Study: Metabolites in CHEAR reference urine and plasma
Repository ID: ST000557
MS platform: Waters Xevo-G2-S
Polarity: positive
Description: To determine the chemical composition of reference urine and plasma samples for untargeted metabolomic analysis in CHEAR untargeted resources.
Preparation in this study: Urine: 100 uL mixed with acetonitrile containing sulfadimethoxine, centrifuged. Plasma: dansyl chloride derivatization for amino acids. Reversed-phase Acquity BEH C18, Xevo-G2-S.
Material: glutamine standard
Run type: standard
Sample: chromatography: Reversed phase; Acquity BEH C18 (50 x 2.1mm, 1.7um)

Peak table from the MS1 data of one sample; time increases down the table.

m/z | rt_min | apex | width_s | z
765.719 | 1.55 | 4.7e2 | 16 | -
754.090 | 1.55 | 4.3e2 | 8 | -
1005.618 | 1.55 | 4.1e2 | 13 | -
752.205 | 1.55 | 3.2e2 | 6 | -
598.050 | 1.55 | 3.2e2 | 13 | -
756.268 | 1.55 | 2.8e2 | 8 | -
1173.322 | 1.56 | 9.1e2 | 13 | -
757.219 | 1.56 | 8.4e2 | 29 | -
1173.673 | 1.56 | 7.3e2 | 7 | -
1173.572 | 1.56 | 6.2e2 | 20 | -
880.777 | 1.56 | 5.7e2 | 20 | -
145.060 | 1.56 | 5.6e2 | 13 | -
880.658 | 1.56 | 4.7e2 | 8 | -
541.093 | 1.56 | 4.7e2 | 7 | -
1096.582 | 1.56 | 4.5e2 | 11 | 3
1173.221 | 1.56 | 4.4e2 | 18 | 3
1008.282 | 1.56 | 3.9e2 | 17 | -
641.155 | 1.56 | 3.4e2 | 6 | -
296.049 | 1.56 | 3.0e2 | 7 | -
1089.654 | 1.58 | 9.0e2 | 10 | -
1131.231 | 1.58 | 8.3e2 | 8 | -
505.124 | 1.58 | 8.3e2 | 12 | -
420.149 | 1.58 | 7.3e2 | 22 | -
276.040 | 1.58 | 5.7e2 | 11 | -
1172.899 | 1.58 | 5.2e2 | 16 | -
582.094 | 1.58 | 4.9e2 | 5 | -
752.155 | 1.58 | 4.7e2 | 7 | -
898.678 | 1.58 | 4.4e2 | 18 | -
1180.942 | 1.58 | 4.3e2 | 16 | -
59.158 | 1.58 | 4.3e2 | 11 | -
630.134 | 1.58 | 4.0e2 | 7 | -
629.111 | 1.58 | 3.8e2 | 11 | -
1179.950 | 1.58 | 3.7e2 | 9 | -
1132.280 | 1.60 | 8.6e2 | 18 | -
640.634 | 1.60 | 6.5e2 | 16 | -
753.662 | 1.60 | 6.0e2 | 11 | -
1131.826 | 1.60 | 4.9e2 | 13 | 2
890.669 | 1.60 | 4.0e2 | 17 | -
777.202 | 1.60 | 3.8e2 | 9 | -
1174.601 | 1.60 | 3.8e2 | 18 | -
251.040 | 1.60 | 3.6e2 | 7 | -
526.109 | 1.60 | 3.2e2 | 11 | -
1130.806 | 1.62 | 9.0e2 | 19 | 2
1089.273 | 1.62 | 8.5e2 | 20 | 3
312.012 | 1.62 | 7.6e2 | 8 | -
765.688 | 1.62 | 7.6e2 | 16 | -
156.081 | 1.62 | 6.2e2 | 20 | -
1174.326 | 1.62 | 5.0e2 | 6 | -
1096.559 | 1.62 | 4.7e2 | 7 | -
127.054 | 1.62 | 4.6e2 | 23 | -
1005.840 | 1.62 | 4.1e2 | 16 | -
765.224 | 1.62 | 4.0e2 | 8 | -
252.017 | 1.62 | 4.0e2 | 9 | -
1005.874 | 1.62 | 3.9e2 | 12 | -
1131.758 | 1.64 | 8.9e2 | 10 | -
1090.278 | 1.64 | 6.9e2 | 14 | -
1008.219 | 1.64 | 5.4e2 | 6 | -
1132.231 | 1.64 | 4.6e2 | 13 | -
1097.254 | 1.64 | 4.2e2 | 11 | -
753.124 | 1.64 | 3.7e2 | 7 | -
1173.027 | 1.64 | 3.4e2 | 17 | -
1004.243 | 1.65 | 8.6e2 | 10 | -
1007.193 | 1.65 | 7.1e2 | 6 | -
879.248 | 1.65 | 5.5e2 | 21 | -
1130.712 | 1.65 | 5.3e2 | 8 | -
1017.239 | 1.65 | 4.8e2 | 22 | -
891.245 | 1.65 | 4.3e2 | 10 | -
752.145 | 1.65 | 3.5e2 | 12 | -
929.185 | 1.65 | 3.1e2 | 9 | -
396.577 | 1.65 | 2.8e2 | 6 | -
514.112 | 1.67 | 9.1e2 | 9 | -
753.149 | 1.67 | 8.4e2 | 10 | -
881.257 | 1.67 | 5.9e2 | 20 | -
1005.826 | 1.67 | 5.0e2 | 12 | -
892.225 | 1.67 | 5.0e2 | 23 | -
899.194 | 1.67 | 4.1e2 | 16 | -
1173.598 | 1.69 | 8.8e2 | 26 | -
1089.306 | 1.69 | 6.9e2 | 10 | 1
1013.231 | 1.69 | 5.6e2 | 13 | -
757.234 | 1.69 | 5.5e2 | 8 | -
879.189 | 1.69 | 5.4e2 | 18 | -
1174.263 | 1.69 | 5.2e2 | 18 | -
774.667 | 1.69 | 4.3e2 | 13 | -
601.022 | 1.69 | 3.3e2 | 12 | -
292.041 | 1.69 | 3.2e2 | 9 | -
1004.747 | 1.70 | 6.5e2 | 22 | -
1089.980 | 1.70 | 6.0e2 | 18 | -
1132.779 | 1.70 | 4.5e2 | 12 | -
1003.232 | 1.70 | 3.5e2 | 7 | -
1027.202 | 1.70 | 3.4e2 | 4 | -
655.109 | 1.70 | 3.2e2 | 11 | -
1130.237 | 1.70 | 3.0e2 | 8 | -
276.050 | 1.72 | 8.4e2 | 8 | -
647.666 | 1.72 | 6.5e2 | 13 | -
1089.900 | 1.72 | 6.1e2 | 9 | -
1132.250 | 1.72 | 5.9e2 | 13 | -
1006.709 | 1.72 | 5.9e2 | 9 | -
1180.253 | 1.72 | 5.3e2 | 8 | -
585.031 | 1.72 | 5.2e2 | 12 | -
766.674 | 1.72 | 5.2e2 | 13 | -
781.125 | 1.72 | 5.1e2 | 6 | -
756.711 | 1.72 | 4.8e2 | 8 | -
504.153 | 1.72 | 4.4e2 | 8 | -
765.232 | 1.72 | 4.3e2 | 5 | -
899.222 | 1.72 | 3.9e2 | 7 | -
628.614 | 1.72 | 3.8e2 | 12 | -
274.996 | 1.72 | 3.7e2 | 12 | -
1005.553 | 1.72 | 2.7e2 | 6 | -
547.072 | 1.72 | 2.2e2 | 8 | -
168.082 | 1.74 | 9.1e2 | 20 | -
250.053 | 1.74 | 8.3e2 | 4 | -
1089.624 | 1.74 | 8.0e2 | 6 | -
640.169 | 1.74 | 7.3e2 | 22 | 2
1096.912 | 1.74 | 4.7e2 | 7 | -
1017.219 | 1.74 | 4.4e2 | 18 | -
126.046 | 1.74 | 4.1e2 | 28 | -
1181.284 | 1.74 | 3.8e2 | 12 | -
1174.566 | 1.74 | 3.0e2 | 11 | -
1027.276 | 1.74 | 3.0e2 | 9 | -
1131.782 | 1.75 | 7.4e2 | 12 | -
1006.735 | 1.75 | 6.7e2 | 11 | -
880.263 | 1.75 | 6.6e2 | 11 | 2
891.688 | 1.75 | 5.4e2 | 19 | 2
1131.837 | 1.75 | 5.3e2 | 8 | -
515.123 | 1.75 | 5.1e2 | 10 | -
1016.747 | 1.75 | 3.8e2 | 9 | -
1180.892 | 1.75 | 3.7e2 | 8 | -
1096.243 | 1.75 | 3.2e2 | 5 | -
252.012 | 1.75 | 2.9e2 | 8 | -
1006.175 | 1.77 | 7.5e2 | 12 | -
271.039 | 1.77 | 5.7e2 | 5 | -
756.675 | 1.77 | 5.4e2 | 8 | -
1131.236 | 1.77 | 5.3e2 | 8 | 2
629.118 | 1.77 | 4.9e2 | 6 | -
1017.260 | 1.77 | 4.6e2 | 10 | -
891.662 | 1.77 | 4.4e2 | 18 | -
898.637 | 1.77 | 3.0e2 | 9 | -
598.091 | 1.79 | 6.3e2 | 8 | -
597.063 | 1.79 | 5.9e2 | 13 | -
569.072 | 1.79 | 5.6e2 | 16 | -
899.690 | 1.79 | 5.0e2 | 7 | -
311.991 | 1.79 | 4.6e2 | 12 | -
1024.213 | 1.79 | 3.2e2 | 9 | -
171.100 | 1.79 | 3.2e2 | 6 | -
656.111 | 1.79 | 2.9e2 | 8 | -
757.156 | 1.80 | 8.6e2 | 21 | -
792.136 | 1.80 | 6.2e2 | 6 | -
502.107 | 1.80 | 6.1e2 | 8 | -
327.977 | 1.80 | 5.9e2 | 20 | -
755.271 | 1.80 | 5.5e2 | 16 | -
1058.173 | 1.80 | 5.3e2 | 9 | -
1013.582 | 1.80 | 3.9e2 | 16 | -
1132.821 | 1.80 | 3.8e2 | 13 | -
240.047 | 1.80 | 3.7e2 | 5 | -
1008.215 | 1.80 | 3.4e2 | 9 | -
156.078 | 1.82 | 7.3e2 | 8 | -
777.194 | 1.82 | 5.9e2 | 8 | -
629.129 | 1.82 | 5.7e2 | 13 | -
1004.258 | 1.82 | 5.5e2 | 10 | -
649.128 | 1.82 | 5.2e2 | 5 | -
1180.639 | 1.82 | 5.0e2 | 7 | -
1180.271 | 1.82 | 4.0e2 | 10 | -
208.019 | 1.82 | 3.9e2 | 5 | -
906.148 | 1.82 | 3.5e2 | 7 | -
1016.771 | 1.82 | 3.4e2 | 10 | -
1005.678 | 1.82 | 3.3e2 | 8 | -
153.055 | 1.82 | 2.7e2 | 23 | -
766.151 | 1.84 | 9.3e2 | 21 | -
291.029 | 1.84 | 7.6e2 | 23 | -
1027.221 | 1.84 | 4.7e2 | 12 | -
501.076 | 1.84 | 4.6e2 | 10 | -
899.187 | 1.84 | 4.6e2 | 13 | -
782.137 | 1.84 | 4.6e2 | 12 | 2
880.168 | 1.84 | 4.6e2 | 12 | -
1090.580 | 1.84 | 4.3e2 | 7 | -
752.180 | 1.84 | 4.0e2 | 24 | -
929.235 | 1.84 | 3.5e2 | 6 | -
276.036 | 1.84 | 3.3e2 | 17 | -
1097.228 | 1.84 | 3.2e2 | 7 | -
145.060 | 1.84 | 3.0e2 | 9 | -
881.190 | 1.86 | 7.1e2 | 27 | -
892.205 | 1.86 | 5.9e2 | 10 | 2
757.146 | 1.86 | 5.8e2 | 13 | -
776.658 | 1.86 | 4.7e2 | 6 | -
907.157 | 1.86 | 4.3e2 | 6 | -
1025.220 | 1.86 | 3.2e2 | 18 | -
899.647 | 1.86 | 2.8e2 | 11 | -
587.084 | 1.86 | 2.4e2 | 5 | -
757.179 | 1.87 | 8.4e2 | 22 | -
259.041 | 1.87 | 7.9e2 | 7 | -
312.011 | 1.87 | 7.5e2 | 11 | -
585.051 | 1.87 | 7.1e2 | 36 | -
640.131 | 1.87 | 6.8e2 | 16 | -
522.602 | 1.87 | 6.4e2 | 9 | -
1043.180 | 1.87 | 6.0e2 | 7 | -
890.751 | 1.87 | 5.2e2 | 16 | 2
780.632 | 1.87 | 4.8e2 | 12 | 1
171.110 | 1.87 | 3.9e2 | 11 | -
502.088 | 1.87 | 3.6e2 | 9 | -
776.213 | 1.89 | 8.9e2 | 31 | -
777.140 | 1.89 | 7.9e2 | 8 | -
647.606 | 1.89 | 7.5e2 | 22 | -
639.685 | 1.89 | 6.9e2 | 9 | -
279.094 | 1.89 | 6.6e2 | 11 | -
766.211 | 1.89 | 5.9e2 | 12 | 2
292.027 | 1.89 | 5.8e2 | 6 | -
655.102 | 1.89 | 5.5e2 | 8 | -
301.527 | 1.89 | 5.4e2 | 6 | -
1016.267 | 1.89 | 4.1e2 | 9 | -
907.690 | 1.89 | 3.7e2 | 9 | -
758.171 | 1.89 | 3.1e2 | 9 | -
155.073 | 1.91 | 9.0e2 | 12 | -
396.581 | 1.91 | 8.6e2 | 6 | -
773.176 | 1.91 | 6.4e2 | 10 | 2
890.689 | 1.91 | 6.3e2 | 7 | -
765.224 | 1.91 | 6.3e2 | 9 | 2
906.183 | 1.91 | 4.4e2 | 22 | 2
898.708 | 1.91 | 3.8e2 | 13 | 2
1097.304 | 1.91 | 3.6e2 | 11 | -
273.046 | 1.91 | 3.4e2 | 11 | -
597.070 | 1.93 | 8.5e2 | 12 | -
647.655 | 1.93 | 8.0e2 | 11 | -
547.086 | 1.93 | 5.8e2 | 12 | -
1017.249 | 1.93 | 5.1e2 | 7 | -
1028.222 | 1.93 | 4.2e2 | 25 | -
1043.231 | 1.93 | 3.2e2 | 8 | -
582.116 | 1.94 | 7.9e2 | 10 | -
814.127 | 1.94 | 7.1e2 | 14 | -
239.057 | 1.94 | 5.9e2 | 12 | -
906.163 | 1.94 | 5.5e2 | 6 | -
272.046 | 1.94 | 3.5e2 | 8 | -
1033.210 | 1.94 | 3.3e2 | 8 | -
783.153 | 1.94 | 2.3e2 | 7 | -
128.064 | 1.96 | 8.6e2 | 30 | -
648.141 | 1.96 | 7.5e2 | 23 | -
781.135 | 1.96 | 7.2e2 | 10 | 2
792.152 | 1.96 | 5.9e2 | 11 | -
1043.195 | 1.96 | 5.2e2 | 19 | -
655.595 | 1.96 | 4.9e2 | 12 | -
292.013 | 1.96 | 4.0e2 | 7 | -
629.181 | 1.96 | 3.9e2 | 7 | -
525.078 | 1.96 | 3.1e2 | 10 | -
255.073 | 1.98 | 9.2e2 | 14 | -
738.177 | 1.98 | 7.0e2 | 13 | -
738.212 | 1.98 | 6.9e2 | 7 | -
773.151 | 1.98 | 6.7e2 | 16 | -
774.162 | 1.98 | 6.6e2 | 12 | -
901.724 | 1.98 | 5.9e2 | 11 | -
892.176 | 1.98 | 5.1e2 | 13 | -
1028.250 | 1.98 | 4.3e2 | 9 | -
767.187 | 1.98 | 4.1e2 | 22 | -
585.028 | 1.98 | 3.5e2 | 12 | -
641.127 | 1.98 | 2.9e2 | 7 | -
276.033 | 1.98 | 2.9e2 | 13 | -
280.055 | 1.98 | 2.6e2 | 7 | -
600.095 | 1.98 | 2.5e2 | 23 | -
792.137 | 2.00 | 8.7e2 | 5 | -
598.053 | 2.00 | 7.0e2 | 9 | -
583.111 | 2.00 | 6.9e2 | 11 | -
738.188 | 2.00 | 6.6e2 | 10 | -
523.086 | 2.00 | 6.0e2 | 17 | -
756.239 | 2.00 | 5.8e2 | 8 | -
766.143 | 2.00 | 5.6e2 | 9 | -
738.159 | 2.00 | 4.5e2 | 8 | -
1058.193 | 2.00 | 3.5e2 | 16 | -
766.169 | 2.01 | 9.3e2 | 13 | -
327.983 | 2.01 | 6.1e2 | 9 | -
599.069 | 2.01 | 4.6e2 | 13 | -
184.033 | 2.01 | 4.5e2 | 6 | -
784.140 | 2.01 | 4.5e2 | 19 | -
781.102 | 2.01 | 4.3e2 | 7 | -
739.200 | 2.01 | 4.2e2 | 13 | -
1058.164 | 2.01 | 3.3e2 | 8 | -
892.237 | 2.01 | 2.7e2 | 10 | -
1125.116 | 2.01 | 2.7e2 | 8 | -
648.130 | 2.03 | 8.7e2 | 9 | -
396.561 | 2.03 | 8.1e2 | 7 | -
773.137 | 2.03 | 5.3e2 | 7 | -
292.035 | 2.03 | 4.3e2 | 7 | -
279.524 | 2.03 | 3.8e2 | 7 | -
137.991 | 2.03 | 3.2e2 | 10 | -
239.034 | 2.05 | 8.6e2 | 9 | -
792.118 | 2.05 | 8.5e2 | 8 | -
778.165 | 2.05 | 7.4e2 | 16 | -
175.033 | 2.05 | 5.9e2 | 13 | -
650.631 | 2.05 | 5.6e2 | 19 | -
396.591 | 2.05 | 5.4e2 | 10 | -
890.668 | 2.05 | 4.7e2 | 8 | -
171.110 | 2.05 | 4.6e2 | 5 | -
639.679 | 2.05 | 4.3e2 | 8 | -
776.113 | 2.05 | 4.0e2 | 22 | -
186.536 | 2.06 | 9.2e2 | 7 | -
272.032 | 2.06 | 7.8e2 | 8 | -
276.047 | 2.06 | 6.7e2 | 5 | -
778.145 | 2.06 | 5.0e2 | 8 | -
597.048 | 2.06 | 4.9e2 | 8 | -
808.112 | 2.06 | 4.9e2 | 28 | -
656.116 | 2.06 | 4.5e2 | 11 | -
311.990 | 2.06 | 4.0e2 | 9 | -
598.105 | 2.06 | 3.6e2 | 26 | -
773.687 | 2.06 | 3.2e2 | 6 | -
582.071 | 2.08 | 6.9e2 | 20 | -
404.560 | 2.08 | 5.2e2 | 12 | -
795.147 | 2.08 | 3.9e2 | 29 | -
569.045 | 2.08 | 3.6e2 | 6 | -
1049.190 | 2.08 | 3.6e2 | 8 | -
1060.157 | 2.08 | 2.3e2 | 10 | -
291.031 | 2.10 | 8.1e2 | 17 | -
830.076 | 2.10 | 6.6e2 | 15 | -
350.985 | 2.10 | 5.6e2 | 8 | -
1109.163 | 2.10 | 5.5e2 | 6 | -
221.048 | 2.10 | 4.4e2 | 16 | -
792.173 | 2.10 | 3.4e2 | 8 | -
917.666 | 2.10 | 3.1e2 | 8 | -
273.051 | 2.10 | 2.6e2 | 8 | -
599.093 | 2.11 | 4.4e2 | 11 | -
569.098 | 2.11 | 4.0e2 | 4 | -
793.114 | 2.11 | 3.7e2 | 8 | -
526.113 | 2.11 | 3.5e2 | 23 | -
773.114 | 2.11 | 3.4e2 | 11 | -
599.044 | 2.11 | 2.8e2 | 16 | -
587.045 | 2.11 | 2.4e2 | 7 | -
547.095 | 2.13 | 7.1e2 | 12 | -
167.007 | 2.13 | 5.6e2 | 7 | -
784.157 | 2.13 | 5.1e2 | 21 | -
755.229 | 2.13 | 5.0e2 | 5 | -
833.147 | 2.13 | 4.9e2 | 26 | -
156.078 | 2.13 | 4.6e2 | 10 | -
648.624 | 2.13 | 4.5e2 | 4 | -
523.108 | 2.13 | 3.5e2 | 9 | -
585.060 | 2.13 | 3.3e2 | 6 | -
599.082 | 2.13 | 3.0e2 | 11 | -
1073.187 | 2.13 | 2.7e2 | 7 | -
270.023 | 2.15 | 7.1e2 | 18 | -
280.057 | 2.15 | 6.7e2 | 8 | -
776.663 | 2.15 | 6.6e2 | 10 | 2
597.086 | 2.15 | 5.8e2 | 14 | -
583.087 | 2.15 | 5.5e2 | 10 | -
814.098 | 2.15 | 5.4e2 | 18 | -
647.655 | 2.15 | 4.5e2 | 3 | -
829.096 | 2.15 | 4.5e2 | 24 | -
808.139 | 2.15 | 3.7e2 | 13 | -
1125.157 | 2.15 | 3.2e2 | 12 | -
807.079 | 2.15 | 3.0e2 | 5 | -
806.116 | 2.15 | 2.4e2 | 10 | -
830.090 | 2.16 | 6.4e2 | 12 | 1
582.135 | 2.16 | 6.0e2 | 6 | -
807.109 | 2.16 | 5.4e2 | 6 | -
852.078 | 2.16 | 3.8e2 | 14 | -
778.180 | 2.16 | 3.6e2 | 10 | -
851.094 | 2.16 | 2.5e2 | 8 | -
875.072 | 2.16 | 2.5e2 | 5 | -
279.024 | 2.18 | 8.2e2 | 25 | -
276.055 | 2.18 | 6.6e2 | 5 | -
273.040 | 2.18 | 5.9e2 | 12 | -
773.168 | 2.18 | 4.5e2 | 10 | -
837.085 | 2.18 | 3.0e2 | 6 | -
756.223 | 2.18 | 3.0e2 | 9 | -
379.993 | 2.18 | 2.4e2 | 6 | -
90.529 | 2.20 | 7.5e2 | 7 | -
272.035 | 2.20 | 6.5e2 | 7 | -
814.141 | 2.20 | 6.0e2 | 10 | -
798.148 | 2.20 | 6.0e2 | 18 | -
502.139 | 2.20 | 4.7e2 | 17 | -
598.042 | 2.20 | 4.6e2 | 5 | -
849.115 | 2.20 | 3.4e2 | 11 | -
815.119 | 2.20 | 3.0e2 | 6 | -
184.036 | 2.22 | 7.2e2 | 6 | -
350.988 | 2.22 | 6.5e2 | 7 | -
525.133 | 2.22 | 5.9e2 | 26 | -
279.085 | 2.22 | 5.7e2 | 9 | -
798.173 | 2.22 | 5.6e2 | 13 | -
278.532 | 2.22 | 5.5e2 | 23 | -
271.533 | 2.22 | 5.0e2 | 7 | -
569.107 | 2.22 | 3.7e2 | 16 | -
836.055 | 2.22 | 3.2e2 | 25 | -
752.160 | 2.22 | 2.6e2 | 8 | -
195.528 | 2.24 | 6.2e2 | 13 | -
236.092 | 2.24 | 6.1e2 | 6 | -
311.995 | 2.24 | 5.2e2 | 8 | -
273.033 | 2.24 | 4.6e2 | 7 | -
194.021 | 2.24 | 4.5e2 | 21 | -
158.972 | 2.24 | 4.2e2 | 9 | -
836.073 | 2.24 | 4.0e2 | 25 | -
503.109 | 2.25 | 5.8e2 | 9 | -
292.021 | 2.25 | 5.2e2 | 6 | -
792.151 | 2.25 | 4.3e2 | 6 | -
599.061 | 2.25 | 4.1e2 | 8 | -
776.220 | 2.25 | 4.1e2 | 6 | -
350.968 | 2.25 | 3.5e2 | 9 | -
666.602 | 2.25 | 3.4e2 | 11 | -
377.037 | 2.25 | 2.9e2 | 7 | -
669.624 | 2.25 | 2.1e2 | 10 | -
239.040 | 2.27 | 8.6e2 | 9 | -
275.040 | 2.27 | 7.0e2 | 16 | -
301.542 | 2.27 | 3.1e2 | 8 | -
396.581 | 2.29 | 5.1e2 | 14 | -
774.151 | 2.29 | 5.0e2 | 8 | -
170.109 | 2.29 | 4.5e2 | 6 | -
583.110 | 2.29 | 4.4e2 | 11 | -
